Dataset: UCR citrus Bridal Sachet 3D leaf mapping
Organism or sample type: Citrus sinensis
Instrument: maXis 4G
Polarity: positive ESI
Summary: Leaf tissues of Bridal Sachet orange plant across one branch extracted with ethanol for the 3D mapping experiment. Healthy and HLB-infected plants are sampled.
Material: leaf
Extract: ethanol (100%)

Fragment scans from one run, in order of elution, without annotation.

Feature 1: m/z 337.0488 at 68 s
# trace, ≤ 10 %
334.717, 237.003
# minor, 10–30 %
285.994
# dominant, > 70 %
337.047

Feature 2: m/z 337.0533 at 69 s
# major, 30–70 %
110.996, 322.972, 319.044, 323.010, 197.007, 142.945, 288.028
# dominant, > 70 %
133.000, 308.083, 177.032, 241.016, 320.136, 129.017, 308.364, 315.052, 164.041, 193.008, 297.062

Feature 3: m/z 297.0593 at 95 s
# trace, ≤ 10 %
268.980, 235.034, 272.934, 279.184, 251.048, 295.165, 282.182, 146.120, 290.996, 133.081, 257.243
# minor, 10–30 %
106.036, 159.104, 253.965
# major, 30–70 %
297.062
# dominant, > 70 %
105.032

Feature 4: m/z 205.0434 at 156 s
# trace, ≤ 10 %
129.054, 186.957, 182.997, 159.967, 164.044, 97.027, 169.082, 174.013, 198.985, 173.010, 177.013, 200.989, 126.966
# minor, 10–30 %
171.047, 162.190, 143.997, 195.008, 172.023, 95.085, 119.023, 127.039
# dominant, > 70 %
205.045

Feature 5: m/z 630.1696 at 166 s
# trace, ≤ 10 %
147.063, 331.104, 129.054, 85.026, 369.095, 195.028, 395.059, 521.098, 431.133, 450.132, 219.065
# minor, 10–30 %
177.053, 630.172, 377.058, 304.089, 153.018, 465.134, 345.097, 611.191
# major, 30–70 %
476.115, 449.148
# dominant, > 70 %
303.087

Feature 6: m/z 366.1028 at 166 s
# minor, 10–30 %
359.047, 237.028, 142.998, 304.084, 228.032, 252.043, 179.023, 355.121, 262.087, 199.007, 295.079, 344.116, 126.965, 201.013, 327.111
# major, 30–70 %
343.085, 303.082, 177.054, 219.019
# dominant, > 70 %
153.018, 334.079, 325.079

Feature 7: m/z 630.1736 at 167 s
# trace, ≤ 10 %
395.064, 359.043, 331.069, 281.073, 401.052, 147.064, 143.000, 431.137, 179.029, 611.201, 129.058
# minor, 10–30 %
630.170, 153.019, 449.141, 177.053, 465.135, 331.098, 304.090, 377.057, 85.026
# major, 30–70 %
476.114
# dominant, > 70 %
303.087

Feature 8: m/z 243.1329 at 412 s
# trace, ≤ 10 %
219.951, 223.012, 174.036, 171.007, 218.120, 181.957, 216.999, 181.156, 206.001, 191.014, 203.928, 212.946, 203.952, 238.035, 224.964, 207.133, 219.032
# minor, 10–30 %
177.023, 225.057, 159.969, 217.125
# dominant, > 70 %
243.136

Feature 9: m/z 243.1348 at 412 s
# trace, ≤ 10 %
190.991, 198.049, 220.924, 220.028, 185.985, 131.041, 239.081, 240.993, 125.030, 177.002, 227.090, 191.146, 215.015, 235.011, 140.997
# minor, 10–30 %
220.981, 134.096, 215.106, 158.969
# dominant, > 70 %
243.136

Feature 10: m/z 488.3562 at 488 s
# trace, ≤ 10 %
474.511, 277.217, 421.221, 347.108, 453.754, 447.249, 331.209, 410.999, 460.556, 151.035, 221.139, 149.094, 149.107
# minor, 10–30 %
472.338, 165.092, 121.064, 133.087, 233.185, 422.886
# major, 30–70 %
359.203, 89.059
# dominant, > 70 %
471.333

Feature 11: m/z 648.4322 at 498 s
# trace, ≤ 10 %
89.054, 147.077, 231.165, 304.118, 121.065, 133.077, 535.318, 183.058, 278.212, 309.189, 165.087, 144.927, 137.058, 386.370, 321.247, 559.369, 151.064, 194.113
# minor, 10–30 %
233.190, 277.218, 309.212
# dominant, > 70 %
648.429

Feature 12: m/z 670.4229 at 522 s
# trace, ≤ 10 %
667.474, 287.147, 598.074, 157.047, 391.196, 597.324, 288.160, 624.060, 243.117, 121.064, 127.021, 611.886, 271.142, 233.187, 331.022, 250.907, 347.162, 277.217, 435.219, 666.406, 232.089
# dominant, > 70 %
670.422

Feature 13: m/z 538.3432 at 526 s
# trace, ≤ 10 %
518.360, 299.151, 451.745, 199.093, 173.099, 273.161, 125.056, 475.277, 303.136, 127.030, 319.126, 480.719, 531.341, 425.210, 489.194, 498.498, 520.187, 370.835, 465.245, 145.045, 200.097
# dominant, > 70 %
538.342

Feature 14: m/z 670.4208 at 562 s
# trace, ≤ 10 %
667.463, 125.057, 271.152, 506.844, 668.452, 243.117, 260.206, 621.092, 169.019, 259.109, 155.066, 649.454, 278.197, 169.082, 419.206, 531.795, 215.113, 303.139, 436.245, 133.086, 276.245
# dominant, > 70 %
670.419

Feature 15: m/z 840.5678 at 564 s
# trace, ≤ 10 %
209.113, 233.192, 121.058, 485.298, 131.082, 216.117, 119.046, 133.082, 133.065, 595.092, 824.531, 391.831, 149.130, 529.312, 98.002, 119.087, 165.091
# minor, 10–30 %
89.058, 823.546, 277.216, 149.099
# dominant, > 70 %
840.575

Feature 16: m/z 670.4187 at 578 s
# trace, ≤ 10 %
246.106, 347.155, 199.094, 170.977, 653.728, 597.332, 574.968, 172.072, 391.186, 666.474, 89.059, 636.493, 500.293, 107.050, 228.143, 262.110, 435.213, 122.071, 178.114, 605.416, 216.100
# dominant, > 70 %
670.419

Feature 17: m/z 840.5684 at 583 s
# trace, ≤ 10 %
336.043, 150.066
# minor, 10–30 %
277.225, 147.078, 823.528, 824.543, 172.065, 327.191, 189.119, 475.919, 579.377, 175.094, 87.042, 130.998, 167.103, 219.125, 471.871, 525.838
# major, 30–70 %
133.083, 233.184, 89.059
# dominant, > 70 %
840.565

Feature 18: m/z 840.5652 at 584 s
# trace, ≤ 10 %
523.240, 265.163, 163.124, 89.061, 232.174, 713.444, 433.859, 147.086, 567.295, 668.247, 327.175, 123.075, 259.219, 837.521, 450.959, 729.927
# minor, 10–30 %
133.083, 121.063, 277.216, 233.179, 823.540
# dominant, > 70 %
840.567

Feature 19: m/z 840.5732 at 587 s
# trace, ≤ 10 %
177.117, 275.204, 210.120, 277.184, 151.068, 277.215, 823.598, 107.088, 231.176, 507.268, 567.318, 227.001, 276.128, 361.235, 117.089, 396.880
# minor, 10–30 %
89.057, 133.083, 824.560, 233.187, 303.231
# dominant, > 70 %
840.567

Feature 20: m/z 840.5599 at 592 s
# trace, ≤ 10 %
351.889, 427.259, 823.551, 825.573, 119.045, 163.111, 192.113, 337.790, 824.547, 90.057, 289.126
# minor, 10–30 %
233.186, 177.116, 595.335, 502.831, 165.084, 352.979, 276.975, 167.006
# major, 30–70 %
277.220, 133.085
# dominant, > 70 %
840.567

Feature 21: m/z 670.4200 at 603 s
# trace, ≤ 10 %
419.218, 232.093, 435.231, 331.181, 667.484, 165.089, 199.094, 234.223, 304.150, 557.296, 171.059, 463.262, 202.074, 218.088, 666.473, 623.247, 167.098, 244.053, 271.148, 435.270, 169.085
# dominant, > 70 %
670.421

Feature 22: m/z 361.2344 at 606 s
# major, 30–70 %
318.100, 158.963
# dominant, > 70 %
282.046, 174.071, 89.057

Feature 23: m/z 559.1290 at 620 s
# trace, ≤ 10 %
552.874, 373.123, 285.038, 498.308, 282.999, 302.097, 374.096, 371.102, 472.378, 178.972, 211.113, 265.163, 277.183
# minor, 10–30 %
223.068, 277.214, 89.059, 357.062, 287.014, 373.101, 214.975, 225.064
# dominant, > 70 %
559.133

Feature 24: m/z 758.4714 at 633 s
# trace, ≤ 10 %
243.122, 315.175, 234.190, 674.619, 200.103, 89.063, 332.177, 756.529, 359.207, 419.188, 524.289, 133.079, 754.561, 685.374, 253.141, 304.211, 435.217, 271.146, 303.140, 618.638
# minor, 10–30 %
754.517
# dominant, > 70 %
758.472

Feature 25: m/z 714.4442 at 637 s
# trace, ≤ 10 %
641.347, 375.188, 171.063, 463.260, 435.223, 303.147, 419.230, 243.118, 711.492, 169.083, 710.473, 331.159, 712.018, 155.063, 711.567, 199.095, 200.109, 279.220, 526.967, 183.096, 234.190
# dominant, > 70 %
714.448

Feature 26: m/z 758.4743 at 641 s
# trace, ≤ 10 %
375.201, 754.537, 523.276, 331.166, 744.782, 756.719, 243.125, 421.231, 479.266, 316.188, 755.543, 755.517, 131.073, 435.222, 651.605, 215.098, 660.795, 277.216, 738.493
# minor, 10–30 %
127.034, 419.228
# dominant, > 70 %
758.473

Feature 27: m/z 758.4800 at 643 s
# trace, ≤ 10 %
755.519, 754.523, 523.274, 301.159, 632.890, 133.084, 271.162, 375.193, 89.057, 260.195, 756.294, 184.885, 273.133, 671.424, 127.033, 177.129, 278.224, 260.119, 447.271, 233.099, 246.110
# dominant, > 70 %
758.475

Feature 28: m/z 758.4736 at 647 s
# trace, ≤ 10 %
755.524, 229.101, 260.124, 756.597, 127.036, 133.090, 234.196, 348.217, 88.043, 278.218, 417.190, 188.050, 315.183, 350.148, 686.383, 754.652, 277.089, 277.221, 300.978, 419.220
# minor, 10–30 %
754.521
# dominant, > 70 %
758.474

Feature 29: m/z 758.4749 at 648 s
# trace, ≤ 10 %
216.084, 754.538, 331.171, 127.036, 141.054, 551.296, 184.894, 507.265, 756.513, 245.145, 571.814, 685.354, 552.874, 89.057, 693.454, 525.106, 745.601, 265.167, 419.210, 648.702
# minor, 10–30 %
243.120
# dominant, > 70 %
758.471

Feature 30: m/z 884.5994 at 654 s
# trace, ≤ 10 %
569.683, 190.924, 741.323, 121.064, 409.291, 90.066, 713.421, 867.548, 839.924, 90.051, 147.076, 748.884, 134.086, 373.920
# minor, 10–30 %
233.186, 277.207, 149.094, 278.223, 234.196, 133.094, 456.273
# dominant, > 70 %
884.595

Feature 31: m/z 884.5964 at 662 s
# trace, ≤ 10 %
423.234, 714.380, 791.900
# minor, 10–30 %
234.195, 89.059, 867.574, 233.197, 277.217, 117.074, 757.480, 159.114, 713.447, 163.120, 165.092, 265.162, 482.713, 881.548, 194.121, 135.068, 166.098, 611.318
# dominant, > 70 %
884.604

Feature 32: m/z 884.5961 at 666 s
# trace, ≤ 10 %
307.111, 867.584, 193.080, 165.092, 713.442, 880.682, 309.273, 429.102, 463.240, 612.094, 131.070, 221.135, 818.451
# minor, 10–30 %
277.219, 133.083, 757.474, 233.192, 714.442, 305.151, 203.142, 87.039
# dominant, > 70 %
884.596

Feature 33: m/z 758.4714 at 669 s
# trace, ≤ 10 %
755.510, 271.151, 287.152, 755.548, 523.273, 90.062, 331.164, 391.193, 754.583, 227.127, 637.447, 89.068, 259.108, 436.229, 135.043, 199.097, 262.106, 273.130, 573.363, 133.082
# minor, 10–30 %
754.521
# dominant, > 70 %
758.471

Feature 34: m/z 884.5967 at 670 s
# trace, ≤ 10 %
569.791, 817.445, 177.112, 303.244, 87.032, 147.072, 713.449, 800.490, 867.561, 247.981, 485.301, 801.504, 868.574, 91.073, 166.097, 217.109, 260.213
# minor, 10–30 %
133.084, 277.214, 233.185, 89.056
# dominant, > 70 %
884.592

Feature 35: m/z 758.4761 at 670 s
# trace, ≤ 10 %
754.516, 287.144, 685.376, 331.163, 507.274, 171.065, 463.252, 347.176, 183.100, 386.732, 523.268, 375.178, 271.150, 742.848, 754.610, 266.287, 419.242, 206.162, 386.820, 228.990, 691.458
# dominant, > 70 %
758.477

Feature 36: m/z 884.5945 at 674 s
# trace, ≤ 10 %
175.093, 220.855, 277.194, 785.921, 149.132, 222.145
# minor, 10–30 %
147.077, 133.078, 233.189, 277.223, 713.498, 121.064, 713.455, 758.488, 217.098, 752.829, 787.396, 868.606, 85.030, 177.126
# major, 30–70 %
89.059
# dominant, > 70 %
884.591

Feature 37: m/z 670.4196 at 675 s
# trace, ≤ 10 %
667.487, 243.123, 171.060, 666.474, 347.163, 650.440, 597.324, 215.084, 315.174, 667.422, 667.375, 235.203, 155.068, 190.904, 260.125, 403.234, 419.213, 539.214, 582.774, 216.990, 262.109
# dominant, > 70 %
670.424

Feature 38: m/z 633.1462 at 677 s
# trace, ≤ 10 %
260.091, 445.122, 481.254, 299.001, 322.864, 452.800, 371.100, 493.315
# minor, 10–30 %
357.062, 299.061, 355.072, 225.042, 224.055, 373.095, 304.018, 297.081, 301.065, 226.067, 143.109, 536.222
# major, 30–70 %
285.008
# dominant, > 70 %
633.146

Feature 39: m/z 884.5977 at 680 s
# trace, ≤ 10 %
165.091, 274.967, 391.848, 413.145, 185.032, 280.962, 625.397, 872.071, 89.059, 645.117
# minor, 10–30 %
121.067, 713.447, 714.416, 867.542, 277.213, 233.181, 177.109, 233.202, 147.057, 259.204, 334.043
# dominant, > 70 %
884.588

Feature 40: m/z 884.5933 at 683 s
# trace, ≤ 10 %
713.412, 133.084, 653.599, 207.049, 275.108, 845.519, 463.785, 178.117, 343.212, 410.824
# minor, 10–30 %
277.216, 233.199, 209.117, 165.092, 278.216, 867.558, 375.187, 757.471, 374.995, 446.726, 89.059
# dominant, > 70 %
884.586

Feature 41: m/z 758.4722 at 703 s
# trace, ≤ 10 %
755.513, 685.376, 331.171, 523.259, 645.347, 419.220, 199.094, 171.059, 435.234, 243.119, 227.123, 686.390, 700.052, 463.239, 435.212, 172.054, 288.161, 403.215, 135.093, 186.126
# minor, 10–30 %
754.508
# dominant, > 70 %
758.474

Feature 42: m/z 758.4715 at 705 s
# trace, ≤ 10 %
685.367, 754.514, 419.227, 755.542, 171.063, 243.120, 348.164, 287.140, 89.059, 347.167, 214.119, 215.158, 332.180, 216.925, 523.271, 624.382, 331.179, 740.491, 507.292, 741.219, 375.197
# dominant, > 70 %
758.472

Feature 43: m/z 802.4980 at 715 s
# trace, ≤ 10 %
287.145, 89.057, 713.432, 799.560, 271.146, 463.246, 375.196, 567.299, 243.126, 262.108, 175.084, 233.192, 121.062, 139.075, 799.415, 798.610, 479.241, 534.011, 234.190, 113.057
# minor, 10–30 %
798.545
# dominant, > 70 %
802.498

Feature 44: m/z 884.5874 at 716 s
# trace, ≤ 10 %
263.159, 221.135, 271.138, 868.580, 134.100, 147.077, 220.120, 287.148, 333.172, 255.173, 295.144, 661.694
# minor, 10–30 %
233.190, 882.626, 713.443, 89.057, 177.112, 277.214, 209.118, 133.086, 867.551
# dominant, > 70 %
884.591

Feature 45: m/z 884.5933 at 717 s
# trace, ≤ 10 %
87.042, 882.628, 867.553, 89.053, 133.086, 147.083, 233.155, 669.422, 416.783, 589.015, 714.448, 882.677, 121.064, 235.103, 653.879, 119.088, 322.247, 89.072
# minor, 10–30 %
713.451, 277.212, 233.191
# dominant, > 70 %
884.593

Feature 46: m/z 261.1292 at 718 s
# trace, ≤ 10 %
216.968, 148.936, 237.114, 250.141
# minor, 10–30 %
245.103
# dominant, > 70 %
261.131

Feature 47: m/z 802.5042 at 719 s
# trace, ≤ 10 %
798.542, 391.197, 303.136, 729.414, 188.065, 669.417, 800.442, 646.604, 551.305, 315.179, 331.179, 507.272, 215.065, 234.198, 257.157, 173.094, 567.315, 781.559, 131.077, 155.076, 233.186
# dominant, > 70 %
802.500

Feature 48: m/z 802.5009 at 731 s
# trace, ≤ 10 %
551.305, 799.516, 134.092, 287.156, 233.188, 729.388, 133.083, 463.252, 89.053, 183.099, 639.309, 730.410, 199.097, 331.176, 799.557, 669.412, 205.054, 243.130, 567.298, 343.155
# minor, 10–30 %
798.549
# dominant, > 70 %
802.501

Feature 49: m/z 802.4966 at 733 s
# trace, ≤ 10 %
799.549, 463.256, 729.419, 552.310, 215.093, 551.303, 234.193, 271.150, 567.295, 800.563, 375.206, 435.217, 224.131, 303.134, 742.872, 800.370, 561.747, 183.098, 377.206, 300.796
# minor, 10–30 %
798.552
# dominant, > 70 %
802.501

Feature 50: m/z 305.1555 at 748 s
# trace, ≤ 10 %
90.973, 212.195, 162.903, 303.147
# minor, 10–30 %
113.055
# dominant, > 70 %
305.155

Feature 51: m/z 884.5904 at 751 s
# trace, ≤ 10 %
87.043, 277.210, 757.472, 234.191, 713.199, 867.568, 221.140, 329.098, 272.172, 193.126, 819.482, 277.182, 244.843, 164.112, 257.132
# minor, 10–30 %
714.448, 89.058, 233.188, 121.061, 133.084
# major, 30–70 %
713.450
# dominant, > 70 %
884.594

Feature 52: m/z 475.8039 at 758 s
# major, 30–70 %
465.822, 407.200, 408.758, 221.134, 364.160, 133.084, 177.084, 411.732, 367.754, 135.078, 233.188, 472.748, 464.798, 254.144, 386.781, 464.925
# dominant, > 70 %
467.288, 473.327, 144.076, 467.791, 89.057, 121.063

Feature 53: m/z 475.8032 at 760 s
# minor, 10–30 %
221.140, 459.277, 465.294, 465.832, 397.259, 91.074, 265.160, 411.239, 166.083, 324.725, 411.735, 463.924, 422.220, 348.226, 277.152, 361.217
# major, 30–70 %
473.325, 467.791, 409.249, 464.816, 408.743
# dominant, > 70 %
467.290

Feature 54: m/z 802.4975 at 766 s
# trace, ≤ 10 %
799.553, 463.253, 243.122, 233.186, 331.181, 391.192, 714.436, 287.143, 141.060, 234.188, 507.278, 552.293, 669.433, 757.472, 134.089, 435.219, 729.398, 179.862, 577.909, 781.534
# minor, 10–30 %
798.555
# dominant, > 70 %
802.501

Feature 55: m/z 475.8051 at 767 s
# minor, 10–30 %
287.142, 408.749, 165.090, 475.802, 210.114, 472.764, 393.214, 437.237, 407.197, 370.241, 295.687, 144.071, 199.126, 270.145
# major, 30–70 %
133.086, 177.110, 233.189, 465.807, 459.276, 277.202
# dominant, > 70 %
89.059, 411.229

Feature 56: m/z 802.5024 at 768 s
# trace, ≤ 10 %
463.251, 315.173, 523.265, 567.297, 227.123, 669.420, 713.447, 375.200, 781.510, 243.121, 435.217, 479.253, 799.556, 361.247, 243.075, 800.564, 143.047, 331.169, 532.889, 648.347
# minor, 10–30 %
798.549
# dominant, > 70 %
802.507

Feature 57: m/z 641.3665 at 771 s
# trace, ≤ 10 %
581.361, 639.414, 639.299, 408.285, 639.608, 405.236, 166.079, 331.228, 188.046, 582.344, 150.063, 226.948, 277.212, 219.074, 275.117, 283.266, 304.819, 519.266, 165.093, 452.726
# minor, 10–30 %
639.363
# dominant, > 70 %
641.374

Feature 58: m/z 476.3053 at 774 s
# minor, 10–30 %
188.101, 419.234, 254.142, 442.298, 345.197, 90.061, 177.111, 465.320, 113.136, 159.109, 232.129, 411.741, 235.195, 243.122, 146.091
# major, 30–70 %
467.792, 233.190, 89.059, 409.250, 133.085, 473.834
# dominant, > 70 %
459.285

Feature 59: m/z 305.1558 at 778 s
# trace, ≤ 10 %
303.139, 163.906, 219.077
# dominant, > 70 %
305.155

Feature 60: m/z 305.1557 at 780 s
# trace, ≤ 10 %
91.056, 257.964, 196.925
# minor, 10–30 %
303.138
# dominant, > 70 %
305.156

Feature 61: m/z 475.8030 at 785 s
# minor, 10–30 %
465.820, 431.781, 133.082, 450.285, 429.809, 456.254, 89.059, 232.134
# major, 30–70 %
449.288, 427.307, 411.232, 464.808, 467.287, 473.329, 459.280, 453.793, 465.315, 471.332, 408.757, 472.332
# dominant, > 70 %
444.329, 475.803

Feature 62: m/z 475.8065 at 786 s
# minor, 10–30 %
467.785, 254.143, 459.271, 232.126, 298.169, 133.086, 233.192, 166.085, 243.148, 278.218, 323.730
# major, 30–70 %
475.803, 177.111, 465.819, 464.810, 473.332, 277.218, 411.731, 276.156, 304.695
# dominant, > 70 %
467.291, 411.224

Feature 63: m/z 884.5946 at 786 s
# trace, ≤ 10 %
277.213, 133.084, 209.120, 758.476, 150.066, 375.188, 715.488, 177.106, 269.250, 191.110, 109.065, 178.115, 628.124, 189.070, 321.247
# minor, 10–30 %
714.452, 89.059, 233.197, 867.542, 87.046
# major, 30–70 %
713.443
# dominant, > 70 %
884.597
